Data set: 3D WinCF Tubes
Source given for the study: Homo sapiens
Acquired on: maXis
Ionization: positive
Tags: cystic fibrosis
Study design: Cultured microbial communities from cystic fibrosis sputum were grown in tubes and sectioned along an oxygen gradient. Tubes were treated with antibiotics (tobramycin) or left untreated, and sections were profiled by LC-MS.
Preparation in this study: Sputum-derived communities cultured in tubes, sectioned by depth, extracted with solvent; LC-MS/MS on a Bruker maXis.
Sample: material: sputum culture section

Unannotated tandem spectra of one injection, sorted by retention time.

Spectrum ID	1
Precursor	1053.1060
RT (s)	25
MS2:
112.8957 (7)
132.0977 (5)
136.0558 (32)
137.0634 (8)
139.0923 (7)
190.0104 (18)
449.0413 (7)
657.8591 (9)
769.1955 (7)
849.3107 (7)
922.0063 (100)
922.1295 (13)
923.0118 (47)
924.0132 (6)
$$$$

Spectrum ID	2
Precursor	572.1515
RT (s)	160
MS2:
129.1011 (7)
132.0655 (6)
135.0270 (10)
135.0452 (6)
136.0334 (5)
136.0589 (6)
138.0487 (6)
152.0038 (8)
152.0533 (100)
153.0550 (14)
161.0584 (7)
166.0641 (9)
171.0736 (7)
175.0380 (6)
207.0639 (7)
225.0802 (7)
244.9075 (6)
268.1075 (6)
337.7555 (6)
343.1656 (7)
345.0535 (6)
354.1295 (8)
367.0347 (6)
372.9651 (7)
397.1780 (6)
399.7016 (7)
415.2296 (7)
429.0335 (9)
456.2012 (6)
496.2444 (6)
503.0247 (6)
507.2153 (6)
559.2813 (7)
561.2949 (6)
563.2607 (6)
570.2788 (5)
$$$$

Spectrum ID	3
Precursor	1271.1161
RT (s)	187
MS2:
54.0237 (9)
106.0595 (9)
129.0423 (6)
160.0383 (6)
174.0510 (16)
191.0856 (6)
192.0761 (7)
193.0609 (10)
195.9776 (10)
212.0710 (9)
254.0627 (6)
261.1005 (7)
292.6836 (6)
306.0969 (10)
322.1149 (9)
333.0862 (15)
348.3958 (13)
350.1146 (100)
351.1182 (25)
351.9035 (6)
352.1168 (8)
352.1571 (9)
366.2277 (8)
410.0488 (7)
412.1486 (7)
597.2639 (6)
611.0814 (6)
922.0167 (20)
922.2592 (6)
949.5142 (8)
969.7981 (12)
981.3090 (11)
1039.0745 (8)
1125.2965 (13)
1131.1655 (6)
1205.4396 (8)
$$$$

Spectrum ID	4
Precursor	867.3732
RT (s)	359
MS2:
73.8760 (5)
336.2263 (4)
376.0963 (5)
380.2053 (4)
437.1891 (14)
438.1952 (12)
453.1678 (100)
453.2348 (6)
454.1707 (32)
455.1666 (12)
558.0968 (6)
573.0540 (5)
777.4648 (5)
$$$$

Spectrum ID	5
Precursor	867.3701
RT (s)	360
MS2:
437.1913 (9)
438.1889 (4)
453.1667 (100)
454.1720 (29)
455.1673 (16)
456.1714 (8)
$$$$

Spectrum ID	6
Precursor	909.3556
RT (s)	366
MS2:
184.0727 (5)
207.0754 (5)
281.1352 (4)
320.2234 (4)
358.4070 (5)
376.3358 (5)
436.2693 (5)
437.1921 (100)
438.1952 (29)
439.1919 (6)
440.2097 (5)
440.6732 (4)
453.1567 (8)
453.2088 (4)
471.1480 (4)
471.1825 (7)
489.1372 (7)
491.1416 (7)
491.2489 (4)
492.1334 (4)
493.1304 (6)
494.1345 (4)
495.1494 (13)
496.1573 (12)
497.1500 (8)
499.1627 (55)
500.1691 (10)
504.4481 (4)
649.5601 (4)
676.5541 (4)
$$$$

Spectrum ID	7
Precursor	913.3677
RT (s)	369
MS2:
186.0900 (7)
209.1056 (6)
210.0639 (8)
339.2989 (10)
379.2024 (8)
411.4226 (7)
427.4661 (7)
431.4702 (6)
436.2816 (10)
437.0999 (6)
437.1373 (6)
437.1920 (100)
437.9481 (8)
438.1944 (24)
439.2049 (6)
441.1906 (8)
471.2340 (7)
481.1457 (7)
489.1669 (6)
495.1548 (13)
497.1445 (10)
497.2741 (6)
498.1610 (7)
498.2523 (6)
498.5363 (7)
499.1090 (8)
499.1636 (51)
500.1714 (16)
501.1228 (8)
501.1755 (6)
503.1495 (6)
683.1622 (6)
686.8195 (7)
690.1838 (6)
813.1500 (6)
827.3370 (7)
$$$$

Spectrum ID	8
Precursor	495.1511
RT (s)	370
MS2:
84.0843 (13)
98.9794 (13)
99.0368 (14)
109.0987 (9)
124.9853 (12)
126.0497 (8)
161.0105 (8)
176.0652 (14)
184.0689 (24)
226.1339 (13)
251.1183 (9)
257.0722 (12)
279.0326 (11)
279.2053 (11)
289.6952 (9)
289.9829 (10)
298.9230 (9)
303.1113 (9)
306.1805 (12)
309.1302 (10)
319.0825 (10)
322.2220 (10)
326.1914 (12)
343.1287 (9)
348.9787 (10)
353.1464 (10)
370.8299 (9)
374.6677 (10)
388.1500 (11)
402.6638 (9)
437.1125 (10)
437.1952 (100)
438.2032 (51)
440.2016 (11)
453.1693 (12)
461.1823 (10)
$$$$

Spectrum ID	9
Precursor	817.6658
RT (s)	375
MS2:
72.8746 (8)
80.9440 (6)
105.9264 (9)
153.0496 (8)
184.0700 (100)
184.1010 (9)
185.0753 (12)
244.1022 (7)
294.0453 (7)
313.2678 (9)
431.3791 (7)
432.8791 (7)
437.1980 (13)
438.1974 (12)
449.8966 (7)
484.1368 (7)
486.8568 (8)
534.8591 (8)
536.3312 (7)
546.1955 (7)
567.6989 (7)
568.7508 (7)
583.3064 (9)
588.1702 (7)
595.2928 (9)
633.5796 (7)
633.6105 (8)
638.0898 (7)
647.1753 (7)
654.8185 (7)
661.7240 (10)
680.8568 (8)
717.0790 (7)
725.1607 (7)
801.0756 (8)
814.6976 (8)
$$$$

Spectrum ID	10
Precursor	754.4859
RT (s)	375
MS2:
184.0680 (20)
247.2022 (9)
253.0686 (10)
273.9027 (11)
290.0774 (8)
290.2433 (8)
301.9306 (10)
305.0543 (8)
327.9598 (10)
337.1140 (13)
337.2549 (10)
338.1206 (9)
340.2843 (10)
357.1357 (9)
361.2723 (11)
367.2172 (12)
368.2083 (11)
383.3241 (9)
390.9077 (9)
396.8846 (11)
402.9547 (10)
410.0042 (8)
418.3215 (10)
436.9708 (9)
437.1958 (100)
437.8022 (10)
438.1920 (45)
439.2032 (23)
439.3675 (8)
464.8518 (12)
497.2275 (9)
535.8295 (8)
549.0051 (8)
573.0634 (8)
600.2306 (9)
675.0547 (12)
$$$$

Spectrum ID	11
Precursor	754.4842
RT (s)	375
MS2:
135.0058 (7)
142.8426 (7)
144.9769 (6)
164.9286 (6)
184.0665 (6)
190.0154 (7)
194.0703 (6)
219.1991 (9)
282.0690 (7)
337.2258 (9)
337.7881 (6)
337.9745 (6)
340.2844 (6)
340.9668 (8)
347.2205 (7)
357.1959 (6)
367.1601 (7)
411.0112 (7)
414.9903 (6)
417.9517 (6)
421.9683 (6)
437.0623 (7)
437.1246 (6)
437.1925 (100)
438.1934 (13)
438.2748 (12)
459.3439 (8)
540.1451 (7)
565.1631 (7)
566.2548 (6)
572.7400 (6)
585.1660 (6)
619.7057 (6)
620.1660 (6)
632.2835 (6)
656.5696 (7)
$$$$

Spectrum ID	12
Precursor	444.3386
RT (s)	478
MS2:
103.0551 (17)
108.0815 (11)
119.0825 (19)
122.0993 (14)
132.0083 (13)
135.1166 (15)
145.9935 (11)
158.0301 (10)
164.9132 (14)
174.1447 (10)
175.1220 (16)
176.0703 (13)
180.9632 (14)
182.9763 (16)
183.1054 (10)
184.0778 (12)
188.0665 (12)
191.1789 (12)
205.0691 (13)
226.1339 (11)
230.1664 (12)
250.2085 (12)
256.2185 (16)
259.0102 (18)
261.1297 (16)
286.1028 (11)
303.2342 (11)
321.1984 (10)
323.9940 (11)
342.3482 (17)
370.3550 (10)
419.0613 (13)
426.3116 (15)
432.3498 (16)
442.7949 (13)
444.3347 (100)
$$$$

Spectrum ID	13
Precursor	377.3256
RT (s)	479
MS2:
81.0639 (46)
83.0955 (41)
91.1161 (44)
118.9697 (60)
133.1000 (54)
142.0619 (52)
143.0798 (100)
143.0992 (36)
144.0830 (37)
145.0941 (50)
165.0689 (43)
171.1176 (36)
176.0623 (32)
182.0749 (50)
182.1035 (97)
195.0866 (57)
195.1224 (41)
196.0943 (36)
204.0938 (39)
209.0996 (42)
217.0733 (33)
226.1190 (33)
227.1364 (44)
237.1305 (45)
264.2773 (50)
277.1163 (31)
308.3300 (55)
316.8065 (40)
321.1129 (30)
345.1270 (33)
363.3685 (37)
377.3308 (39)
$$$$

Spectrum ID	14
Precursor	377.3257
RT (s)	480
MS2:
59.9991 (23)
84.0751 (31)
89.0612 (45)
110.1456 (21)
143.0829 (57)
144.1355 (32)
151.0933 (22)
153.0914 (23)
157.1004 (29)
161.0532 (26)
171.1124 (23)
182.0763 (100)
184.0643 (20)
189.0930 (42)
194.1146 (26)
195.0938 (31)
195.1210 (22)
195.2407 (13)
196.0971 (21)
197.1256 (24)
201.1172 (34)
215.0980 (29)
216.9533 (44)
254.1386 (21)
266.1093 (23)
287.1529 (24)
293.1563 (23)
294.8332 (32)
299.0808 (21)
307.2141 (17)
311.9322 (34)
316.2266 (19)
323.8151 (14)
375.0561 (12)
$$$$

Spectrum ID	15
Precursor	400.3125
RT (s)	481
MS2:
95.0652 (30)
110.0621 (23)
114.0625 (22)
124.9961 (23)
136.0796 (21)
139.0733 (28)
147.0764 (25)
151.0152 (21)
151.1495 (32)
154.9713 (29)
161.0936 (28)
164.9259 (19)
167.0697 (24)
180.1718 (26)
184.0730 (30)
253.2110 (29)
261.2513 (30)
264.2682 (44)
264.3126 (22)
265.2701 (17)
271.3196 (17)
273.1695 (23)
275.8604 (17)
282.1323 (20)
283.3156 (22)
285.2864 (24)
290.2636 (17)
295.1917 (17)
306.1767 (33)
310.3088 (22)
340.2146 (25)
341.2200 (26)
352.3322 (23)
358.1544 (23)
366.4031 (37)
400.3080 (100)
$$$$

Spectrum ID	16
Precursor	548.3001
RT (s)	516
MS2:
75.9735 (9)
83.0465 (7)
85.0238 (10)
89.0688 (9)
101.0589 (9)
106.9190 (7)
119.0812 (100)
120.0881 (10)
121.0866 (7)
129.0489 (9)
133.0624 (15)
135.0784 (14)
145.0917 (9)
151.0737 (8)
175.1114 (7)
180.0437 (9)
200.1063 (8)
243.0999 (7)
260.1631 (9)
263.1271 (24)
264.1341 (21)
264.2640 (8)
265.1566 (9)
267.1251 (7)
274.2514 (7)
281.1880 (7)
318.1772 (7)
323.1606 (8)
323.1857 (9)
358.2483 (9)
376.2657 (8)
377.2727 (7)
409.3697 (8)
433.2635 (10)
488.3049 (8)
541.3604 (7)
$$$$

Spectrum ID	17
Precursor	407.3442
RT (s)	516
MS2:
71.8835 (4)
81.0621 (6)
85.0990 (5)
104.0991 (5)
124.9983 (4)
134.0856 (5)
140.0386 (5)
141.0543 (5)
147.1028 (5)
149.1312 (7)
156.1365 (5)
171.0266 (4)
177.1533 (5)
183.9806 (6)
184.0714 (29)
185.0717 (9)
190.0618 (4)
195.1197 (5)
196.1360 (4)
205.0491 (4)
254.0054 (5)
264.2652 (22)
264.3092 (5)
265.2736 (4)
267.1673 (5)
281.2881 (4)
306.1313 (5)
333.1821 (4)
341.4108 (4)
345.1638 (5)
351.1651 (5)
370.3740 (4)
372.2892 (4)
391.3404 (5)
404.7081 (4)
407.3425 (100)
$$$$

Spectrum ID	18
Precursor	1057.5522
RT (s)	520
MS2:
227.1260 (9)
339.2575 (8)
420.3665 (4)
421.2576 (100)
421.3100 (9)
422.2599 (35)
423.2627 (17)
637.2901 (6)
659.2700 (5)
$$$$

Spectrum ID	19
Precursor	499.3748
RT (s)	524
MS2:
100.0721 (8)
107.0458 (13)
107.0794 (11)
109.0613 (9)
111.0781 (8)
133.0656 (9)
138.0551 (15)
144.0759 (16)
145.0990 (8)
147.1075 (8)
150.1395 (8)
151.0750 (8)
162.1252 (20)
163.1082 (17)
165.1124 (8)
179.1095 (10)
181.1176 (23)
184.0706 (16)
189.0930 (9)
190.1211 (44)
191.1212 (30)
200.1064 (8)
208.1306 (23)
209.1233 (12)
218.1144 (23)
235.1156 (17)
236.1271 (100)
237.1359 (10)
238.1295 (9)
252.1185 (20)
254.1382 (33)
274.1034 (9)
292.1837 (10)
306.1906 (9)
309.1928 (10)
391.3794 (9)
$$$$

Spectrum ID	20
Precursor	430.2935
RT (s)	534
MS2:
95.0861 (8)
111.0760 (6)
120.0725 (9)
122.0994 (9)
123.1110 (9)
139.0734 (13)
149.0600 (9)
150.0957 (9)
167.0695 (8)
168.0776 (6)
181.0937 (8)
195.0635 (14)
196.1612 (8)
198.9917 (6)
202.1193 (6)
205.9070 (8)
208.0375 (7)
213.9452 (7)
223.1293 (8)
225.1248 (7)
230.1062 (6)
230.1393 (6)
232.0916 (7)
260.1537 (7)
263.1860 (10)
269.1435 (7)
309.1090 (6)
318.1671 (48)
318.2413 (11)
319.1706 (11)
351.0425 (7)
374.2345 (8)
380.7405 (7)
420.0228 (8)
427.3345 (7)
430.2912 (100)
$$$$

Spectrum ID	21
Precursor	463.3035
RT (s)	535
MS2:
91.0479 (10)
109.0634 (10)
125.0629 (11)
125.0918 (8)
149.0381 (8)
153.0496 (10)
153.0890 (10)
182.0535 (9)
183.0760 (8)
197.9443 (9)
199.0562 (14)
250.1489 (11)
262.1873 (7)
271.1594 (7)
279.1985 (10)
281.1683 (8)
284.1293 (10)
292.9692 (10)
299.1429 (9)
308.1731 (10)
324.2733 (8)
333.1632 (10)
334.1664 (8)
351.1743 (21)
352.1826 (8)
353.1836 (7)
362.1571 (8)
364.7455 (11)
366.1971 (10)
367.2097 (11)
381.3614 (9)
384.3212 (7)
393.3010 (7)
450.4239 (8)
461.1436 (8)
463.3027 (100)
$$$$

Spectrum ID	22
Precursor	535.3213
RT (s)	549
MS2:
107.0465 (16)
110.0413 (16)
125.0117 (17)
139.0697 (48)
147.0475 (16)
149.0567 (30)
165.0486 (17)
167.0723 (16)
170.0843 (20)
181.0508 (17)
185.0775 (19)
190.1210 (17)
193.0494 (17)
212.0680 (19)
212.2302 (17)
213.0742 (87)
223.0893 (17)
247.0866 (16)
252.2693 (16)
265.2798 (17)
270.1348 (19)
271.1495 (17)
276.1213 (20)
282.2771 (18)
311.3112 (19)
339.2145 (16)
363.1716 (19)
390.3420 (19)
397.3675 (24)
399.2762 (21)
424.2089 (18)
425.2176 (24)
479.2513 (26)
532.3539 (16)
533.4638 (23)
535.3226 (100)
$$$$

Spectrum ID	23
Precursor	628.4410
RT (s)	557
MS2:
91.0497 (9)
113.1345 (9)
153.0471 (11)
154.1286 (10)
177.0900 (17)
182.0821 (15)
186.0709 (10)
205.0796 (18)
226.0354 (10)
233.0788 (40)
234.0945 (10)
251.0901 (100)
252.0965 (23)
255.2236 (10)
256.1708 (15)
258.7736 (10)
264.2674 (12)
269.0996 (20)
269.1449 (9)
289.1100 (10)
289.1370 (11)
306.1419 (11)
307.1511 (12)
310.1338 (10)
323.1573 (15)
325.1635 (31)
326.1654 (12)
396.2354 (10)
435.2831 (11)
456.3024 (13)
457.3266 (10)
460.3712 (9)
568.4350 (10)
569.4081 (30)
571.4089 (9)
602.3992 (13)
$$$$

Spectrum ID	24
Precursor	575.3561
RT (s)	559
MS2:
56.9527 (8)
105.0627 (9)
149.0234 (9)
150.0712 (8)
160.8539 (8)
161.0658 (9)
177.0893 (14)
181.1203 (9)
187.0717 (8)
205.0797 (21)
206.0837 (13)
210.1011 (8)
215.0630 (9)
241.0697 (8)
241.1389 (8)
251.0917 (41)
252.0895 (10)
269.0974 (19)
269.1530 (9)
270.0986 (10)
291.0886 (10)
351.1061 (14)
379.9804 (10)
380.1974 (9)
403.2097 (15)
411.3792 (13)
447.8328 (8)
458.3515 (9)
463.2309 (48)
464.2237 (11)
515.3358 (19)
517.3483 (11)
572.3961 (9)
573.3998 (9)
573.4160 (8)
575.3547 (100)
$$$$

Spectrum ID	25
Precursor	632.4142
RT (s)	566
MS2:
106.0696 (11)
119.0456 (15)
145.0869 (12)
167.2109 (12)
177.8790 (12)
184.0706 (18)
205.0850 (26)
209.0766 (15)
211.0979 (12)
212.1055 (12)
224.0997 (16)
232.9613 (13)
233.0799 (18)
251.0901 (50)
252.0907 (19)
261.1484 (17)
267.1396 (12)
267.1933 (14)
269.1008 (29)
271.1067 (15)
279.1657 (16)
291.1475 (16)
293.1736 (47)
294.1728 (16)
307.1558 (16)
308.1502 (46)
325.1641 (24)
423.4392 (15)
460.2684 (22)
520.2983 (21)
572.3932 (50)
573.3839 (18)
575.3615 (16)
629.4166 (12)
630.4070 (29)
632.4126 (100)
$$$$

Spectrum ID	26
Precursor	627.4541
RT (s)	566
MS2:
85.0972 (11)
99.0440 (11)
101.0680 (12)
115.0710 (10)
131.0757 (11)
133.0954 (10)
161.0602 (10)
162.1423 (11)
176.1520 (10)
192.1365 (11)
202.0909 (11)
216.1354 (15)
217.1406 (17)
242.1047 (10)
248.1200 (16)
260.1054 (10)
262.1385 (19)
264.2692 (14)
266.1381 (56)
266.1772 (11)
269.1041 (12)
280.1546 (10)
288.1233 (16)
290.1443 (17)
306.1346 (17)
308.1463 (100)
309.1556 (19)
325.1694 (10)
326.1550 (13)
327.1717 (11)
362.1907 (15)
392.3039 (10)
438.2791 (10)
477.2115 (10)
518.2919 (10)
549.3588 (11)
$$$$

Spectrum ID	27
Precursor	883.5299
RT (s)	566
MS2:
102.0867 (11)
104.0991 (14)
109.0591 (13)
165.1021 (10)
177.0845 (12)
184.0711 (32)
212.1200 (11)
270.1812 (11)
283.0175 (30)
305.9808 (24)
306.9754 (12)
416.1778 (14)
448.1609 (11)
460.2572 (14)
471.2278 (18)
472.2377 (22)
483.3539 (11)
527.2975 (14)
528.3049 (13)
581.2397 (17)
582.2427 (14)
583.2360 (11)
584.3576 (11)
603.5320 (13)
604.5062 (11)
604.5546 (11)
605.5624 (18)
606.5608 (13)
621.3057 (12)
631.4785 (12)
638.3109 (17)
676.3608 (11)
703.6482 (16)
732.4120 (17)
810.7416 (11)
883.5266 (100)
$$$$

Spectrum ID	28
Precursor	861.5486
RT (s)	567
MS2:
125.0005 (16)
138.0999 (16)
184.0690 (87)
184.0990 (17)
202.1841 (18)
233.2375 (21)
283.0188 (19)
286.2170 (16)
322.0097 (17)
332.1923 (17)
337.3606 (17)
341.2983 (21)
413.3112 (16)
415.1739 (56)
416.1789 (36)
433.8762 (17)
447.4331 (18)
471.2386 (59)
472.2359 (37)
473.2464 (17)
527.3018 (100)
528.2923 (26)
529.2964 (21)
563.2259 (30)
581.2374 (47)
582.2390 (19)
589.4963 (17)
601.5228 (19)
603.5295 (58)
605.5492 (20)
619.2920 (39)
620.2870 (20)
637.3099 (37)
676.3498 (28)
732.4116 (29)
733.4184 (21)
$$$$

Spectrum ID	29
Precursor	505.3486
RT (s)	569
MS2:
81.0639 (16)
99.0802 (13)
107.0774 (10)
109.0986 (17)
114.1283 (12)
118.0824 (15)
124.1176 (16)
131.0781 (11)
135.0404 (11)
159.1115 (11)
177.0847 (13)
202.0938 (13)
218.0762 (13)
229.2084 (12)
231.1325 (11)
237.1397 (14)
292.2686 (10)
294.1339 (10)
360.8606 (11)
369.2542 (13)
383.3592 (12)
392.3553 (10)
393.2251 (20)
394.2288 (11)
399.2285 (10)
432.3747 (10)
437.3864 (11)
457.3266 (11)
461.4124 (12)
463.3145 (12)
502.4627 (14)
503.3274 (12)
503.3716 (22)
503.4033 (13)
503.5550 (10)
505.3498 (100)
$$$$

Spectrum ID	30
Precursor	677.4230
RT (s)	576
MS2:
101.0629 (5)
110.0662 (4)
132.0973 (6)
140.0661 (6)
186.1250 (4)
217.0802 (6)
233.0797 (8)
236.0877 (5)
251.0904 (10)
261.0844 (5)
279.0834 (19)
280.0884 (10)
293.1735 (7)
293.3025 (7)
312.2547 (6)
339.2947 (8)
495.2671 (6)
505.2744 (22)
505.3762 (5)
506.2818 (12)
507.2872 (6)
533.4208 (5)
535.4626 (6)
536.4766 (5)
547.2805 (4)
562.3437 (5)
565.3073 (10)
607.3884 (10)
617.4058 (25)
618.4053 (16)
619.4188 (5)
663.4469 (6)
674.4635 (18)
675.4028 (6)
675.4655 (10)
677.4230 (100)
$$$$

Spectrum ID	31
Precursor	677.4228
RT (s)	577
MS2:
81.0281 (3)
205.0889 (2)
207.0989 (3)
233.0741 (3)
236.0953 (2)
261.0854 (3)
262.0797 (3)
279.0862 (9)
280.0789 (3)
294.1866 (3)
297.0967 (5)
449.2156 (4)
453.1827 (2)
491.2259 (3)
493.4283 (3)
495.2599 (4)
505.2748 (18)
506.2834 (7)
507.2907 (4)
535.4799 (3)
547.2958 (3)
551.3263 (7)
552.3180 (2)
561.3448 (6)
562.3328 (3)
565.2960 (6)
607.3892 (4)
617.4020 (17)
617.5150 (3)
618.4022 (12)
618.5201 (3)
619.4070 (6)
663.4500 (4)
674.4605 (8)
675.4508 (6)
677.4210 (100)
$$$$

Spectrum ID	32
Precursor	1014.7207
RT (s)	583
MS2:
147.0353 (4)
170.1593 (4)
178.0938 (5)
283.1864 (4)
292.6967 (5)
310.2806 (5)
328.9034 (5)
390.2355 (5)
420.4706 (4)
477.3223 (7)
478.3132 (7)
478.3802 (4)
483.3014 (4)
488.2741 (5)
556.4261 (4)
558.3745 (20)
559.3820 (10)
560.3915 (100)
560.4715 (11)
561.3961 (36)
562.4043 (15)
563.3513 (10)
564.3578 (10)
564.3899 (5)
$$$$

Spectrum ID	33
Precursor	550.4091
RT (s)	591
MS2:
79.8904 (7)
101.0688 (6)
108.0690 (7)
120.0453 (7)
122.0949 (6)
131.0812 (5)
136.1126 (6)
144.0734 (7)
149.1374 (6)
162.0941 (5)
174.1233 (23)
175.1093 (14)
189.1721 (6)
193.1256 (9)
197.1003 (5)
202.1202 (59)
203.1209 (13)
205.1217 (7)
211.0934 (6)
220.1329 (24)
221.1145 (15)
225.1204 (6)
230.1140 (12)
231.1171 (8)
239.1202 (6)
248.1265 (100)
249.1285 (25)
250.1329 (11)
263.1824 (6)
266.1378 (40)
267.1372 (18)
278.1349 (10)
279.2480 (5)
296.2853 (6)
337.2510 (6)
355.2529 (6)
$$$$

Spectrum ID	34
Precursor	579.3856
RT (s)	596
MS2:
133.0563 (12)
135.0426 (13)
152.0697 (14)
212.1054 (11)
225.0738 (14)
242.2699 (12)
243.0626 (17)
249.2220 (12)
252.1585 (12)
254.2462 (13)
262.1322 (16)
279.1118 (14)
280.2122 (15)
296.3435 (16)
321.2159 (12)
327.0961 (14)
389.2452 (12)
393.1783 (12)
411.2122 (12)
433.3503 (13)
438.3677 (12)
457.2667 (14)
467.2605 (20)
468.2950 (12)
469.2892 (13)
512.4073 (12)
520.2622 (12)
523.4454 (14)
524.3372 (12)
535.3121 (13)
545.6980 (15)
576.4070 (12)
576.5228 (15)
577.3625 (57)
577.4668 (40)
579.3839 (100)
$$$$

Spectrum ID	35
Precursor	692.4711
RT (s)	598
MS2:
87.0373 (9)
115.0731 (10)
144.0758 (8)
211.0610 (10)
228.9946 (11)
230.0668 (9)
252.1554 (9)
276.1626 (8)
278.1430 (9)
302.1619 (10)
305.1652 (10)
321.2125 (9)
324.1334 (10)
340.2108 (9)
348.1840 (9)
360.1453 (10)
380.1664 (10)
407.2555 (9)
435.3307 (11)
450.2842 (11)
498.3340 (16)
500.2014 (9)
521.4692 (10)
551.4968 (11)
609.3473 (11)
610.4777 (17)
632.4470 (37)
632.5449 (9)
633.4460 (25)
634.4567 (12)
653.3267 (9)
688.6539 (10)
689.5097 (31)
689.6868 (16)
690.5237 (16)
692.4697 (100)
$$$$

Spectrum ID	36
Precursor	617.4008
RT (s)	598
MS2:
97.0701 (15)
110.0683 (16)
114.0603 (17)
121.0975 (11)
124.0843 (11)
128.0685 (16)
146.9751 (11)
150.1028 (12)
156.1142 (14)
164.0996 (15)
177.1057 (14)
191.1046 (14)
206.0894 (15)
222.7478 (12)
265.2635 (14)
281.1014 (15)
303.1925 (14)
353.2169 (11)
364.2480 (11)
375.1387 (14)
393.1525 (19)
404.3123 (12)
433.2098 (11)
486.2938 (14)
495.4380 (12)
505.2761 (68)
506.2763 (17)
507.2972 (16)
529.3243 (11)
546.4507 (13)
588.4592 (13)
601.1803 (14)
615.2745 (11)
615.4822 (19)
615.5697 (25)
617.4032 (100)
$$$$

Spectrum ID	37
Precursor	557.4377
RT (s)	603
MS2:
87.0504 (6)
99.0723 (4)
120.0759 (4)
123.0369 (4)
128.0573 (5)
140.9859 (4)
145.0966 (4)
149.1303 (4)
186.0573 (4)
191.1212 (6)
204.1421 (4)
207.0752 (4)
208.1321 (4)
213.0853 (4)
237.1091 (5)
240.2724 (4)
251.2441 (5)
254.1291 (5)
262.2547 (3)
283.2687 (4)
284.1795 (4)
296.2890 (4)
380.7326 (5)
392.2883 (4)
397.8990 (5)
411.3255 (3)
442.7824 (4)
443.1966 (5)
452.2903 (4)
498.3672 (4)
515.3142 (7)
536.5153 (4)
554.5622 (5)
555.4155 (5)
555.5602 (5)
557.4382 (100)
$$$$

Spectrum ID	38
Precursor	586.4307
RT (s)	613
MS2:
97.0975 (13)
107.0814 (15)
111.9428 (14)
121.0605 (36)
123.0809 (16)
133.1022 (13)
137.0605 (26)
137.1297 (14)
151.0704 (12)
159.1114 (14)
165.0494 (43)
166.0561 (13)
175.0087 (12)
177.0853 (22)
178.0911 (16)
183.0642 (12)
193.0500 (54)
195.0599 (13)
197.0780 (20)
207.0657 (17)
208.0697 (19)
211.0566 (100)
212.0639 (20)
213.0753 (43)
225.0707 (18)
250.0983 (19)
325.2041 (18)
335.2115 (13)
361.1624 (14)
425.4006 (19)
426.0158 (14)
465.3829 (12)
517.4730 (14)
545.3663 (19)
584.4778 (14)
584.6167 (17)
$$$$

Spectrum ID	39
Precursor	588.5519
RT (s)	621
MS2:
109.0967 (20)
120.9577 (15)
135.0775 (14)
149.0576 (19)
156.1467 (16)
165.0462 (16)
179.0957 (15)
193.0428 (16)
203.0787 (14)
212.1609 (18)
213.1784 (14)
215.1216 (16)
227.0768 (14)
227.1307 (17)
267.1353 (20)
277.2458 (14)
299.0880 (18)
310.3127 (14)
313.2752 (18)
323.2961 (14)
425.6639 (13)
443.2934 (14)
470.1345 (13)
478.9334 (17)
490.5573 (12)
518.3290 (11)
521.3656 (15)
527.3276 (18)
545.3568 (31)
546.3615 (16)
546.4562 (16)
582.3856 (16)
585.2867 (15)
585.5512 (14)
586.5405 (18)
588.5513 (100)
$$$$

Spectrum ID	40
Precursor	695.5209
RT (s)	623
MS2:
246.1457 (6)
256.1342 (10)
274.1443 (12)
284.1252 (4)
302.1381 (14)
320.1491 (100)
321.1523 (25)
376.2114 (10)
394.2223 (11)
$$$$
